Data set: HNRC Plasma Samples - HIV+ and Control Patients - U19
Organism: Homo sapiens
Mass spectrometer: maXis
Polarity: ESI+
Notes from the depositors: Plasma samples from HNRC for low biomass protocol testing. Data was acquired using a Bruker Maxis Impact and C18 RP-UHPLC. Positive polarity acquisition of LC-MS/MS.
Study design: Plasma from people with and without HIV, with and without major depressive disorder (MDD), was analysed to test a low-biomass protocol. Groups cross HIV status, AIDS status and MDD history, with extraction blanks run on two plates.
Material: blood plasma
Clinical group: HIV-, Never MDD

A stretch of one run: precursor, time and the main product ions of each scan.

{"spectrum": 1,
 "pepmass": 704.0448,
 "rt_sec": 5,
 "moz": [84.0833, 602.0228, 622.0201, 644.0111, 645.0111, 685.9813],
 "intensity": [0.07, 0.21, 0.08, 1.00, 0.15, 0.04]}

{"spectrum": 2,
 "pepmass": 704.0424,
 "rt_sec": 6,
 "moz": [518.0309, 602.0288, 622.0373, 644.0126, 645.0257, 646.0204, 685.9772],
 "intensity": [0.04, 0.12, 0.06, 1.00, 0.13, 0.07, 0.06]}

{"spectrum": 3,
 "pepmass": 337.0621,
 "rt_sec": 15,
 "moz": [132.0037, 138.0533, 146.0193, 160.0358, 164.0309, 175.0469, 178.0097, 203.0778, 204.0251, 221.0522, 233.0527, 261.0464, 279.0562, 337.0623],
 "intensity": [0.50, 0.12, 0.36, 0.10, 0.09, 0.20, 0.24, 0.30, 0.75, 0.10, 0.15, 0.12, 0.69, 1.00]}

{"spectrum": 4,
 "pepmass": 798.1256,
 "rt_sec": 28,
 "moz": [132.0439, 160.0761, 161.0820, 177.1032, 622.0236, 644.0101],
 "intensity": [0.04, 1.00, 0.06, 0.15, 0.10, 0.18]}

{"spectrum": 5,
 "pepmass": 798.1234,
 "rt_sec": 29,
 "moz": [160.0760, 161.0787, 177.1030, 178.1065, 622.0247, 644.0108],
 "intensity": [1.00, 0.08, 0.24, 0.03, 0.18, 0.06]}

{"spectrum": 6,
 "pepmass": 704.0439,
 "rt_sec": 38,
 "moz": [84.9624, 86.0965, 602.0283, 644.0124, 645.0163, 659.9748],
 "intensity": [0.04, 0.04, 0.13, 1.00, 0.18, 0.04]}

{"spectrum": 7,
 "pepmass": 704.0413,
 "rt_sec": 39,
 "moz": [602.0170, 622.0292, 644.0102, 645.0127, 657.9872, 685.9896],
 "intensity": [0.20, 0.04, 1.00, 0.18, 0.04, 0.04]}

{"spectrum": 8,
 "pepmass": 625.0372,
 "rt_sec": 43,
 "moz": [331.9554, 351.9608, 393.9710, 413.9784, 415.9734, 455.9882, 475.9944, 477.9908, 540.0063, 541.0101, 558.0166, 622.0286, 623.0316],
 "intensity": [0.01, 0.01, 0.03, 0.02, 0.01, 0.02, 0.02, 0.05, 0.12, 0.02, 0.04, 1.00, 0.19]}

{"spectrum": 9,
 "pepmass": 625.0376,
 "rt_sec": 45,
 "moz": [331.9549, 393.9717, 413.9767, 415.9731, 455.9875, 475.9944, 477.9895, 540.0063, 541.0093, 558.0178, 622.0289, 623.0317],
 "intensity": [0.02, 0.03, 0.02, 0.02, 0.02, 0.03, 0.05, 0.13, 0.02, 0.04, 1.00, 0.18]}

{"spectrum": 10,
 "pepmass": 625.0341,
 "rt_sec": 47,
 "moz": [331.9536, 393.9722, 413.9779, 415.9729, 455.9878, 475.9951, 477.9899, 540.0064, 541.0081, 558.0169, 622.0287, 623.0312],
 "intensity": [0.01, 0.03, 0.02, 0.02, 0.02, 0.03, 0.05, 0.11, 0.02, 0.04, 1.00, 0.20]}

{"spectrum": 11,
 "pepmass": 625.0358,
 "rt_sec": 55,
 "moz": [289.9438, 331.9542, 351.9609, 393.9707, 413.9789, 415.9734, 455.9884, 475.9941, 477.9900, 540.0062, 541.0089, 558.0178, 622.0288, 623.0316],
 "intensity": [0.01, 0.01, 0.01, 0.03, 0.02, 0.02, 0.03, 0.02, 0.05, 0.12, 0.02, 0.04, 1.00, 0.20]}

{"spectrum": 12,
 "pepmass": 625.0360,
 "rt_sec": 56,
 "moz": [331.9546, 351.9606, 393.9719, 413.9783, 415.9733, 455.9883, 475.9942, 477.9891, 540.0065, 541.0092, 558.0175, 622.0287, 623.0316],
 "intensity": [0.02, 0.01, 0.03, 0.02, 0.02, 0.03, 0.03, 0.05, 0.13, 0.02, 0.04, 1.00, 0.21]}

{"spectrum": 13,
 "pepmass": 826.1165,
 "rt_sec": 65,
 "moz": [146.0607, 188.0712, 189.0739, 205.0983, 206.1019, 207.1026, 540.0058, 622.0295, 623.0302, 624.0345, 644.0132],
 "intensity": [0.04, 0.33, 0.03, 0.14, 0.02, 0.01, 0.02, 1.00, 0.17, 0.03, 0.01]}

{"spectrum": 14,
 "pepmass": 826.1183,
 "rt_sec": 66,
 "moz": [146.0603, 159.0934, 188.0714, 189.0732, 205.0979, 206.1015, 249.0599, 622.0289, 623.0287],
 "intensity": [0.01, 0.01, 0.34, 0.05, 0.16, 0.02, 0.01, 1.00, 0.17]}

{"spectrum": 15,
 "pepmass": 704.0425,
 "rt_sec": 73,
 "moz": [86.0965, 602.0331, 622.0374, 644.0095, 645.0123, 659.9974],
 "intensity": [0.05, 0.06, 0.08, 1.00, 0.12, 0.08]}

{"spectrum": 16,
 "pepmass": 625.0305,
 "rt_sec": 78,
 "moz": [331.9546, 393.9707, 413.9773, 415.9744, 455.9887, 475.9936, 477.9895, 540.0067, 541.0094, 558.0175, 622.0289, 623.0317],
 "intensity": [0.01, 0.03, 0.02, 0.02, 0.02, 0.03, 0.05, 0.12, 0.02, 0.04, 1.00, 0.20]}

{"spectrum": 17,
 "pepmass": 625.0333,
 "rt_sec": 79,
 "moz": [331.9551, 351.9601, 393.9714, 413.9771, 415.9738, 455.9869, 475.9948, 477.9892, 540.0063, 541.0080, 558.0162, 622.0286, 623.0315],
 "intensity": [0.02, 0.01, 0.03, 0.02, 0.02, 0.02, 0.03, 0.05, 0.12, 0.02, 0.04, 1.00, 0.19]}

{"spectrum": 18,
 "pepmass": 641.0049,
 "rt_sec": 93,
 "moz": [602.0279, 603.0267],
 "intensity": [1.00, 0.43]}

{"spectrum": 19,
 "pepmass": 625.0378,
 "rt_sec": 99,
 "moz": [331.9554, 393.9720, 413.9781, 415.9731, 455.9901, 475.9948, 477.9903, 540.0065, 541.0100, 558.0187, 622.0294, 623.0322],
 "intensity": [0.01, 0.03, 0.02, 0.02, 0.02, 0.02, 0.05, 0.11, 0.02, 0.03, 1.00, 0.19]}

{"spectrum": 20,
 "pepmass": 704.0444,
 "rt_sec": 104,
 "moz": [84.0804, 602.0186, 603.0309, 622.0247, 644.0114, 645.0101, 685.9705],
 "intensity": [0.04, 0.13, 0.05, 0.05, 1.00, 0.16, 0.05]}

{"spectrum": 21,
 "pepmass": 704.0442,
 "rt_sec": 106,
 "moz": [582.0175, 602.0311, 644.0052, 645.0118, 685.9740],
 "intensity": [0.05, 0.12, 1.00, 0.15, 0.09]}

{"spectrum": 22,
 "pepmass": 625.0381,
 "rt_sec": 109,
 "moz": [289.9430, 331.9549, 351.9598, 393.9713, 413.9763, 415.9724, 455.9879, 475.9922, 477.9890, 540.0060, 541.0078, 558.0171, 622.0284, 623.0312],
 "intensity": [0.01, 0.02, 0.01, 0.03, 0.02, 0.02, 0.03, 0.03, 0.05, 0.14, 0.02, 0.04, 1.00, 0.20]}

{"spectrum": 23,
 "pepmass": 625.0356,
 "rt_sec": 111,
 "moz": [331.9532, 393.9718, 413.9771, 415.9725, 455.9884, 475.9940, 477.9892, 540.0070, 541.0093, 558.0172, 622.0284, 623.0322],
 "intensity": [0.01, 0.03, 0.02, 0.02, 0.02, 0.03, 0.05, 0.12, 0.02, 0.04, 1.00, 0.19]}

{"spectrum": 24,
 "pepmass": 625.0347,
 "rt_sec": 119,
 "moz": [331.9539, 351.9615, 393.9717, 413.9775, 415.9750, 455.9864, 475.9945, 477.9896, 540.0070, 541.0099, 558.0181, 622.0288, 623.0312],
 "intensity": [0.01, 0.01, 0.02, 0.01, 0.02, 0.02, 0.03, 0.05, 0.12, 0.02, 0.04, 1.00, 0.19]}

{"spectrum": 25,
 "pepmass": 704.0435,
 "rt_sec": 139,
 "moz": [518.0072, 602.0212, 622.0330, 644.0108, 645.0069],
 "intensity": [0.05, 0.13, 0.05, 1.00, 0.19]}

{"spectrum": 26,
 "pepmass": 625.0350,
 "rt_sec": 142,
 "moz": [331.9543, 393.9723, 413.9775, 415.9731, 455.9890, 475.9939, 477.9892, 540.0061, 541.0060, 558.0164, 622.0286, 623.0316],
 "intensity": [0.01, 0.03, 0.02, 0.01, 0.02, 0.03, 0.05, 0.12, 0.02, 0.04, 1.00, 0.20]}

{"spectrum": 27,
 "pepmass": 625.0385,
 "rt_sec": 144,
 "moz": [331.9546, 351.9628, 393.9709, 413.9785, 415.9721, 455.9875, 475.9953, 477.9902, 540.0062, 541.0087, 558.0170, 622.0289, 623.0316],
 "intensity": [0.02, 0.01, 0.03, 0.02, 0.02, 0.02, 0.02, 0.05, 0.12, 0.02, 0.04, 1.00, 0.20]}

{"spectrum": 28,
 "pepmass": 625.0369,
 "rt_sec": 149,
 "moz": [331.9543, 393.9713, 413.9774, 415.9737, 455.9883, 475.9954, 477.9904, 540.0068, 541.0092, 558.0166, 622.0287, 623.0317],
 "intensity": [0.02, 0.03, 0.02, 0.02, 0.02, 0.03, 0.05, 0.12, 0.02, 0.04, 1.00, 0.19]}

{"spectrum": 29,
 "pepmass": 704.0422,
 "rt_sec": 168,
 "moz": [539.9976, 602.0189, 644.0104, 645.0133, 646.0073],
 "intensity": [0.04, 0.11, 1.00, 0.13, 0.05]}

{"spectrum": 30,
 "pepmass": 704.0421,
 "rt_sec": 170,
 "moz": [86.0976, 602.0252, 603.0206, 622.0322, 644.0087, 645.0165],
 "intensity": [0.05, 0.11, 0.06, 0.10, 1.00, 0.16]}

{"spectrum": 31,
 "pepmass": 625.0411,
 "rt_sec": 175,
 "moz": [289.9445, 331.9557, 393.9712, 413.9780, 415.9733, 455.9883, 475.9937, 477.9896, 540.0062, 541.0093, 558.0181, 622.0286, 623.0313],
 "intensity": [0.01, 0.02, 0.03, 0.02, 0.02, 0.02, 0.03, 0.05, 0.12, 0.02, 0.04, 1.00, 0.20]}

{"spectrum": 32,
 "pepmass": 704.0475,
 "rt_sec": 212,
 "moz": [622.0348, 644.0125, 645.0167],
 "intensity": [0.05, 1.00, 0.18]}

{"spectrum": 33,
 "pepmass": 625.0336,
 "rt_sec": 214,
 "moz": [331.9549, 351.9610, 393.9726, 413.9788, 415.9735, 455.9884, 475.9949, 477.9907, 540.0066, 541.0094, 558.0173, 622.0293, 623.0323],
 "intensity": [0.02, 0.01, 0.03, 0.02, 0.02, 0.02, 0.03, 0.05, 0.13, 0.02, 0.04, 1.00, 0.19]}

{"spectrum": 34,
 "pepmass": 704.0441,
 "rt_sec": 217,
 "moz": [622.0189, 643.9234, 644.0107, 645.0100],
 "intensity": [0.06, 0.06, 1.00, 0.17]}

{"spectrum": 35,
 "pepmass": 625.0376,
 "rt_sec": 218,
 "moz": [331.9538, 393.9723, 413.9789, 415.9726, 455.9876, 475.9941, 477.9906, 540.0058, 541.0070, 558.0161, 622.0286, 623.0316],
 "intensity": [0.02, 0.02, 0.02, 0.02, 0.03, 0.03, 0.04, 0.12, 0.02, 0.03, 1.00, 0.19]}

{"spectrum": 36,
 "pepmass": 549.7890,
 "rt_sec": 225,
 "moz": [110.0726, 158.0940, 159.0911, 169.0763, 170.0569, 175.1180, 246.1079, 271.1740, 288.2038, 296.1505, 297.1522, 306.1136, 324.1431, 549.7890],
 "intensity": [1.00, 0.07, 0.43, 0.07, 0.12, 0.16, 0.08, 0.12, 0.07, 0.26, 0.07, 0.07, 0.18, 0.17]}

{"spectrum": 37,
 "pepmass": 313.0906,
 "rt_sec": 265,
 "moz": [92.0519, 108.0442, 109.0492, 127.0525, 131.0026, 156.0122, 156.0772, 157.0800, 173.0557, 218.0231, 230.0779, 234.0707, 245.1077, 311.0828],
 "intensity": [0.05, 0.30, 0.07, 0.06, 0.04, 0.30, 1.00, 0.10, 0.07, 0.16, 0.05, 0.04, 0.12, 0.20]}

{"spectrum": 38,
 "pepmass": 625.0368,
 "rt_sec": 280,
 "moz": [331.9554, 351.9596, 393.9721, 413.9786, 415.9738, 455.9879, 475.9946, 477.9890, 540.0060, 541.0087, 558.0165, 622.0290, 623.0320],
 "intensity": [0.01, 0.01, 0.03, 0.02, 0.02, 0.03, 0.03, 0.05, 0.12, 0.02, 0.04, 1.00, 0.21]}

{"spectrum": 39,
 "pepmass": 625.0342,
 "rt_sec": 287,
 "moz": [331.9547, 351.9609, 393.9719, 413.9759, 415.9740, 455.9888, 475.9956, 477.9909, 540.0063, 541.0096, 558.0164, 622.0289, 623.0323],
 "intensity": [0.01, 0.01, 0.03, 0.02, 0.02, 0.02, 0.02, 0.04, 0.12, 0.02, 0.04, 1.00, 0.19]}

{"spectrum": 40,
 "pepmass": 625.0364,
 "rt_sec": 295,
 "moz": [331.9534, 351.9612, 393.9707, 413.9777, 415.9733, 455.9885, 475.9948, 477.9900, 540.0065, 541.0099, 558.0171, 622.0291, 623.0318],
 "intensity": [0.01, 0.01, 0.03, 0.02, 0.02, 0.02, 0.03, 0.04, 0.13, 0.02, 0.04, 1.00, 0.20]}

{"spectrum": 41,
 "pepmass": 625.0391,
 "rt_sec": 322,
 "moz": [331.9537, 351.9604, 393.9712, 413.9772, 415.9737, 455.9881, 475.9948, 477.9894, 540.0068, 541.0087, 558.0168, 622.0287, 623.0310],
 "intensity": [0.01, 0.01, 0.02, 0.02, 0.02, 0.02, 0.03, 0.05, 0.12, 0.02, 0.04, 1.00, 0.19]}

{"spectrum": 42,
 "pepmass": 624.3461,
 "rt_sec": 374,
 "moz": [255.2122, 289.9445, 331.9557, 351.9615, 393.9712, 413.9784, 415.9744, 455.9883, 475.9948, 477.9901, 540.0066, 541.0095, 558.0184, 622.0294],
 "intensity": [0.02, 0.01, 0.02, 0.01, 0.03, 0.02, 0.02, 0.03, 0.03, 0.05, 0.13, 0.02, 0.04, 1.00]}

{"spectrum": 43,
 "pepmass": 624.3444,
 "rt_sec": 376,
 "moz": [331.9546, 351.9615, 393.9729, 413.9779, 415.9734, 455.9897, 475.9942, 477.9895, 540.0061, 541.0086, 558.0177, 622.0289],
 "intensity": [0.01, 0.01, 0.03, 0.02, 0.02, 0.02, 0.03, 0.05, 0.12, 0.02, 0.04, 1.00]}

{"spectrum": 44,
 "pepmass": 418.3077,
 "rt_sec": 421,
 "moz": [90.0566, 114.0657, 132.0772, 133.0818, 418.3079],
 "intensity": [0.16, 0.04, 1.00, 0.04, 0.11]}

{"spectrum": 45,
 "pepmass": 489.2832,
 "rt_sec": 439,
 "moz": [129.0722, 157.1030, 181.1058, 293.2283, 309.2211, 311.2347, 359.1818, 361.2067, 383.1548, 385.2019, 401.1657, 419.1746, 473.2910, 489.2804],
 "intensity": [0.03, 0.03, 0.03, 0.05, 0.03, 0.05, 0.03, 0.03, 0.04, 0.05, 0.05, 0.04, 0.03, 1.00]}

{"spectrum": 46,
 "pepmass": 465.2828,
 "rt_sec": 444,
 "moz": [81.0350, 105.0693, 107.0859, 119.0865, 131.0877, 135.1187, 161.1334, 171.1152, 175.1494, 185.1313, 203.1797, 269.2243, 292.3014, 465.2809],
 "intensity": [0.08, 0.08, 0.09, 0.08, 0.10, 0.12, 0.10, 0.08, 0.10, 0.09, 0.14, 0.08, 0.12, 1.00]}

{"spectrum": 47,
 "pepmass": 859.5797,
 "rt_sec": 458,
 "moz": [253.1007, 413.2073, 439.2281, 440.2251, 441.2831, 442.2881, 443.2863, 597.5091],
 "intensity": [0.01, 0.02, 0.11, 0.02, 1.00, 0.29, 0.07, 0.01]}

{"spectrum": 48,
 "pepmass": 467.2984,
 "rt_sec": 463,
 "moz": [80.9479, 123.1180, 133.0880, 133.0995, 177.1130, 294.3196, 313.2545, 381.2278, 467.2985],
 "intensity": [0.05, 0.05, 0.05, 0.06, 0.06, 0.13, 0.08, 0.09, 1.00]}

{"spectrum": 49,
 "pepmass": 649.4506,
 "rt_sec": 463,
 "moz": [391.1802, 473.2922, 649.4506],
 "intensity": [0.04, 0.04, 1.00]}

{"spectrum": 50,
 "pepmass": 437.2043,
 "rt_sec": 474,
 "moz": [98.9830, 124.9378, 155.0108, 437.2032],
 "intensity": [0.05, 0.04, 0.13, 1.00]}

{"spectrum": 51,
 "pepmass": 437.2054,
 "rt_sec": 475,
 "moz": [124.9383, 437.2036],
 "intensity": [0.08, 1.00]}

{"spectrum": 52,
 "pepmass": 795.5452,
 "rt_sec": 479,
 "moz": [337.2102, 795.5409],
 "intensity": [0.05, 1.00]}

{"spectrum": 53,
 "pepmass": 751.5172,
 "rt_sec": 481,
 "moz": [425.2097, 437.2053, 491.3713, 493.3858, 751.5184],
 "intensity": [0.02, 0.02, 0.02, 0.03, 1.00]}

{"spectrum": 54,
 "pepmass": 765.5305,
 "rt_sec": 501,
 "moz": [256.8225, 463.2104, 765.5359],
 "intensity": [0.04, 0.05, 1.00]}

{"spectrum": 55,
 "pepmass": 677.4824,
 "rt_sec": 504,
 "moz": [197.0785, 349.2166, 350.2557, 353.2654, 677.4801],
 "intensity": [0.01, 0.01, 0.02, 0.06, 1.00]}

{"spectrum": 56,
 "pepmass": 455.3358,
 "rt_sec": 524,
 "moz": [325.2129, 397.2340, 455.3337],
 "intensity": [0.05, 0.15, 1.00]}

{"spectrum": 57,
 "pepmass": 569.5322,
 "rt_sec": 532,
 "moz": [109.1010, 117.0383, 117.0793, 131.0919, 317.2459, 318.2613, 331.3062, 397.2415, 513.3001, 535.3351, 551.5186, 552.5255, 567.3552, 569.5319],
 "intensity": [0.04, 0.04, 0.05, 0.05, 0.08, 0.04, 0.06, 0.07, 0.05, 0.08, 0.08, 0.05, 0.04, 1.00]}

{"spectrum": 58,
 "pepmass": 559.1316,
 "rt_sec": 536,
 "moz": [223.0640, 224.0642, 225.0471, 226.0441, 227.0373, 269.0029, 285.0093, 286.0085, 287.0114, 300.0619, 301.0568, 357.0676, 358.0705, 559.1327],
 "intensity": [0.07, 0.03, 0.03, 0.02, 0.02, 0.02, 0.02, 0.02, 0.03, 0.02, 0.06, 0.06, 0.03, 1.00]}

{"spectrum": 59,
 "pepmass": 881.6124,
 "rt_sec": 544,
 "moz": [162.9079, 285.2209, 341.2550, 341.3074, 342.3126, 373.2433, 381.2984, 382.3052, 443.2541, 465.2296, 625.5190, 626.5217, 627.5388, 881.6218],
 "intensity": [0.28, 0.05, 0.06, 0.10, 0.04, 0.05, 1.00, 0.30, 0.06, 0.06, 0.18, 0.07, 0.05, 0.27]}

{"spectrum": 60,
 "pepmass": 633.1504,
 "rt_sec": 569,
 "moz": [73.0489, 223.0665, 224.0656, 225.0589, 266.9970, 283.0534, 285.0115, 299.0688, 355.0692, 356.0709, 357.0702, 358.0707, 373.1003, 633.1492],
 "intensity": [0.02, 0.05, 0.05, 0.03, 0.03, 0.02, 0.05, 0.03, 0.06, 0.05, 0.13, 0.04, 0.04, 1.00]}

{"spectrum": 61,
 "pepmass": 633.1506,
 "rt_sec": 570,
 "moz": [223.0633, 224.0674, 225.0602, 285.0123, 287.0081, 299.0612, 300.0629, 355.0719, 356.0701, 357.0693, 358.0702, 360.0255, 361.0313, 633.1498],
 "intensity": [0.08, 0.03, 0.04, 0.04, 0.07, 0.06, 0.03, 0.08, 0.04, 0.11, 0.03, 0.03, 0.04, 1.00]}

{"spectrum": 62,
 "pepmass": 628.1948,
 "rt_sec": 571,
 "moz": [223.0643, 225.0463, 266.9992, 281.0522, 285.0103, 286.0127, 299.0634, 300.0616, 341.0201, 355.0706, 356.0723, 357.0710, 359.0299, 371.0999],
 "intensity": [0.57, 0.20, 0.13, 0.16, 0.28, 0.11, 0.36, 0.15, 0.15, 1.00, 0.29, 0.21, 0.19, 0.18]}

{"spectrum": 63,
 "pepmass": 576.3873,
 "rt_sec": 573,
 "moz": [80.9490, 161.1310, 197.0829, 391.3555, 407.3405, 576.3853],
 "intensity": [0.06, 0.05, 0.06, 0.05, 0.05, 1.00]}

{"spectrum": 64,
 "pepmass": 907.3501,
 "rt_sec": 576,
 "moz": [267.2781, 283.0189, 341.3145, 401.2655, 649.5175, 651.5380, 886.3578, 887.3734, 907.3498],
 "intensity": [0.01, 0.04, 0.02, 0.01, 0.01, 0.01, 0.01, 0.01, 1.00]}

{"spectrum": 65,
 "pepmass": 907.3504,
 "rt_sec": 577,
 "moz": [283.0211, 515.2012, 516.1967, 627.5298, 628.5446, 768.3068, 886.3624, 887.3798, 888.3876, 907.3486],
 "intensity": [0.01, 0.01, 0.01, 0.01, 0.01, 0.01, 0.01, 0.01, 0.01, 1.00]}

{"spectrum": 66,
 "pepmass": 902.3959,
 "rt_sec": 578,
 "moz": [91.0566, 119.0891, 209.0809, 283.0155, 342.7614, 767.2922, 807.3174, 808.3237, 885.3585, 886.3719, 887.3532],
 "intensity": [0.18, 0.15, 0.15, 0.28, 0.16, 0.61, 0.25, 0.17, 1.00, 0.54, 0.17]}

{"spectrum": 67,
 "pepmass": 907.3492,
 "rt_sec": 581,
 "moz": [283.0202, 515.1915, 649.5178, 907.3534],
 "intensity": [0.24, 0.05, 0.06, 1.00]}

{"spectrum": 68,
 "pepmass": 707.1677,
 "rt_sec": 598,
 "moz": [223.0656, 224.0654, 225.0609, 287.0115, 299.0607, 301.0648, 355.0653, 356.0709, 357.0685, 358.0723, 361.0268, 373.1034, 431.0892, 707.1694],
 "intensity": [0.04, 0.03, 0.03, 0.03, 0.04, 0.03, 0.06, 0.06, 0.10, 0.03, 0.05, 0.03, 0.03, 1.00]}

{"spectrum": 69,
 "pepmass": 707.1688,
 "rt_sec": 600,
 "moz": [223.0641, 224.0651, 299.0653, 300.0664, 301.0593, 355.0713, 356.0694, 357.0705, 358.0640, 359.0295, 361.0270, 373.1048, 431.0885, 707.1684],
 "intensity": [0.06, 0.02, 0.04, 0.03, 0.03, 0.08, 0.06, 0.15, 0.03, 0.03, 0.04, 0.04, 0.03, 1.00]}

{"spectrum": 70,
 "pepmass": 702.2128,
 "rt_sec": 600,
 "moz": [223.0646, 225.0468, 281.0522, 285.0082, 299.0629, 300.0621, 341.0193, 355.0708, 356.0701, 357.0697, 359.0281, 360.0260, 371.0999, 429.0894],
 "intensity": [0.43, 0.15, 0.15, 0.32, 0.49, 0.11, 0.13, 1.00, 0.30, 0.19, 0.44, 0.13, 0.26, 0.16]}

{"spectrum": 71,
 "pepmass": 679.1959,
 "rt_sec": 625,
 "moz": [80.9475, 123.0410, 142.9393, 190.9028, 264.8441, 284.8148, 344.7708, 351.1663, 511.2865],
 "intensity": [0.09, 0.08, 1.00, 0.11, 0.17, 0.08, 0.05, 0.05, 0.08]}

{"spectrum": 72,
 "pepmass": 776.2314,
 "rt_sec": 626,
 "moz": [223.0647, 281.0510, 285.0105, 297.0826, 299.0614, 300.0637, 341.0175, 355.0704, 356.0716, 357.0702, 359.0287, 371.1020, 372.1024, 429.0894],
 "intensity": [0.35, 0.13, 0.16, 0.14, 0.41, 0.13, 0.13, 1.00, 0.32, 0.25, 0.42, 0.41, 0.16, 0.20]}

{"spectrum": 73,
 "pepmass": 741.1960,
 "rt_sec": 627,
 "moz": [147.0672, 149.0459, 167.0573, 221.0854, 239.0939, 281.0530, 299.0632, 300.0630, 341.0168, 344.9745, 355.0707, 359.0292, 360.0283, 415.0382],
 "intensity": [0.17, 0.28, 0.22, 0.24, 0.31, 0.53, 1.00, 0.23, 0.20, 0.19, 0.26, 0.47, 0.17, 0.25]}

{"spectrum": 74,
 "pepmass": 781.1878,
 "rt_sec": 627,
 "moz": [223.0630, 299.0650, 300.0616, 301.0604, 355.0722, 356.0707, 357.0692, 359.0313, 360.0279, 361.0259, 371.0995, 373.0962, 431.0871, 781.1849],
 "intensity": [0.05, 0.10, 0.05, 0.07, 0.17, 0.13, 0.15, 0.06, 0.04, 0.06, 0.05, 0.05, 0.05, 1.00]}

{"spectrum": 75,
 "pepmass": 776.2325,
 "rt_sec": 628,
 "moz": [223.0642, 225.0436, 281.0516, 285.0108, 299.0626, 341.0225, 355.0710, 356.0703, 357.0682, 359.0298, 360.0302, 371.1010, 372.0997, 429.0887],
 "intensity": [0.30, 0.13, 0.13, 0.19, 0.43, 0.12, 1.00, 0.35, 0.19, 0.38, 0.12, 0.33, 0.13, 0.25]}

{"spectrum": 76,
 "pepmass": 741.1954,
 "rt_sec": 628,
 "moz": [147.0686, 149.0458, 167.0561, 221.0850, 239.0981, 281.0522, 285.0132, 299.0635, 300.0624, 341.0225, 344.9781, 355.0737, 359.0318, 360.0284],
 "intensity": [0.17, 0.47, 0.22, 0.20, 0.21, 0.28, 0.17, 1.00, 0.22, 0.22, 0.17, 0.17, 0.51, 0.20]}

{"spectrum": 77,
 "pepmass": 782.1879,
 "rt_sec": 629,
 "moz": [224.0627, 284.8153, 285.0061, 286.0136, 299.0620, 300.0599, 301.0605, 355.0723, 356.0685, 357.0730, 358.0625, 360.0359, 361.0374, 782.1876],
 "intensity": [0.04, 0.06, 0.06, 0.04, 0.10, 0.04, 0.05, 0.05, 0.16, 0.11, 0.04, 0.06, 0.05, 1.00]}

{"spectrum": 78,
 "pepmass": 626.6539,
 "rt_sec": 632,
 "moz": [190.9013, 355.0729, 395.9658, 478.9901, 540.0068, 541.0065, 542.0107, 558.0222, 559.0281, 560.0199, 622.0284, 623.0306, 624.0327, 625.0307],
 "intensity": [0.04, 0.06, 0.04, 0.05, 0.04, 0.17, 0.08, 0.04, 0.10, 0.04, 0.04, 1.00, 0.89, 0.08]}

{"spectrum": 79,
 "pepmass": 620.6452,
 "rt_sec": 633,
 "moz": [289.9449, 331.9547, 351.9599, 353.9588, 393.9721, 413.9777, 415.9740, 455.9869, 457.9821, 475.9943, 477.9909, 540.0063, 541.0091, 558.0175],
 "intensity": [0.05, 0.10, 0.06, 0.05, 0.21, 0.13, 0.12, 0.18, 0.05, 0.18, 0.37, 1.00, 0.11, 0.30]}

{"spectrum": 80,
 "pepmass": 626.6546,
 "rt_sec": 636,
 "moz": [190.9023, 352.9626, 355.0707, 394.9740, 475.9919, 477.9830, 540.0076, 541.0083, 542.0110, 559.0233, 560.0135, 623.0306, 624.0361, 625.0358],
 "intensity": [0.05, 0.05, 0.06, 0.05, 0.05, 0.05, 0.05, 0.17, 0.09, 0.11, 0.06, 1.00, 0.89, 0.11]}

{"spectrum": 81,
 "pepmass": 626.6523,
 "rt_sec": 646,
 "moz": [223.0647, 355.0726, 393.9812, 415.9782, 475.9857, 478.9995, 540.0086, 541.0113, 542.0201, 559.0192, 560.0297, 623.0316, 624.0332, 625.0316],
 "intensity": [0.06, 0.06, 0.03, 0.03, 0.04, 0.05, 0.05, 0.16, 0.04, 0.05, 0.04, 1.00, 0.83, 0.11]}

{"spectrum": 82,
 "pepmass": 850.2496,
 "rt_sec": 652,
 "moz": [223.0645, 281.0522, 285.0101, 297.0837, 299.0624, 341.0201, 355.0707, 356.0722, 357.0691, 359.0298, 371.1020, 372.1018, 429.0894, 430.0915],
 "intensity": [0.22, 0.11, 0.13, 0.10, 0.35, 0.12, 1.00, 0.38, 0.17, 0.29, 0.36, 0.14, 0.23, 0.11]}

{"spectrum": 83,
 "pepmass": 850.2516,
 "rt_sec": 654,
 "moz": [223.0645, 281.0523, 285.0094, 299.0621, 341.0190, 355.0712, 356.0711, 357.0670, 359.0297, 360.0302, 371.1019, 372.1019, 429.0891, 430.0911],
 "intensity": [0.21, 0.13, 0.17, 0.34, 0.15, 1.00, 0.33, 0.18, 0.30, 0.10, 0.35, 0.12, 0.23, 0.09]}

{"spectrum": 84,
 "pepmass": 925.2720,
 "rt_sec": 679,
 "moz": [223.0651, 281.0524, 285.0094, 299.0620, 355.0705, 356.0721, 357.0697, 359.0292, 371.1024, 372.1017, 373.0945, 429.0897, 430.0882, 445.1201],
 "intensity": [0.16, 0.12, 0.16, 0.28, 1.00, 0.34, 0.20, 0.25, 0.49, 0.13, 0.11, 0.35, 0.11, 0.14]}

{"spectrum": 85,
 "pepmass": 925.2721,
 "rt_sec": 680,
 "moz": [223.0639, 281.0509, 285.0107, 299.0639, 355.0707, 356.0719, 357.0699, 359.0305, 371.1022, 372.1009, 373.1000, 429.0889, 430.0894, 445.1207],
 "intensity": [0.21, 0.10, 0.15, 0.29, 1.00, 0.33, 0.20, 0.36, 0.43, 0.13, 0.12, 0.30, 0.11, 0.11]}

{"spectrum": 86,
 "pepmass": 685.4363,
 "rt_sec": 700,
 "moz": [685.4357],
 "intensity": [1.00]}

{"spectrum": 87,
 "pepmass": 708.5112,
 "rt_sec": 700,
 "moz": [439.2000, 440.2040, 495.2691, 496.2690, 497.2798, 551.3293, 552.3300, 553.3345, 607.3922, 608.3942, 609.3956, 663.4532, 664.4592, 665.4536],
 "intensity": [0.12, 0.07, 0.84, 0.22, 0.09, 0.94, 0.32, 0.05, 1.00, 0.47, 0.07, 0.74, 0.29, 0.08]}

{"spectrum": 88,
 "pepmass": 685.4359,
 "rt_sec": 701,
 "moz": [685.2917, 685.4359],
 "intensity": [0.01, 1.00]}

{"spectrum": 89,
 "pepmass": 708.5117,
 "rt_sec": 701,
 "moz": [439.2069, 440.2031, 495.2667, 496.2667, 497.2732, 551.3286, 552.3346, 553.3369, 607.3912, 608.3962, 609.4016, 663.4525, 664.4596, 665.4630],
 "intensity": [0.12, 0.05, 0.91, 0.23, 0.06, 0.88, 0.33, 0.06, 1.00, 0.49, 0.13, 0.67, 0.41, 0.08]}

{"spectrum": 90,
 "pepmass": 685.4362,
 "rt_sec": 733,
 "moz": [156.9899, 158.9653, 179.1056, 216.9245, 218.9198, 226.9532, 295.1483, 304.9807, 315.1522, 355.0687, 437.1878, 682.4383, 683.6314, 685.4380],
 "intensity": [0.05, 0.12, 0.04, 0.04, 0.03, 0.10, 0.03, 0.04, 0.03, 0.03, 0.03, 0.03, 0.04, 1.00]}

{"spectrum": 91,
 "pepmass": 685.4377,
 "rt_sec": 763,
 "moz": [90.9769, 158.9647, 177.0908, 184.9789, 205.0472, 218.9246, 226.9501, 426.2182, 683.4327, 685.4364],
 "intensity": [0.04, 0.14, 0.06, 0.05, 0.04, 0.05, 0.10, 0.05, 0.05, 1.00]}
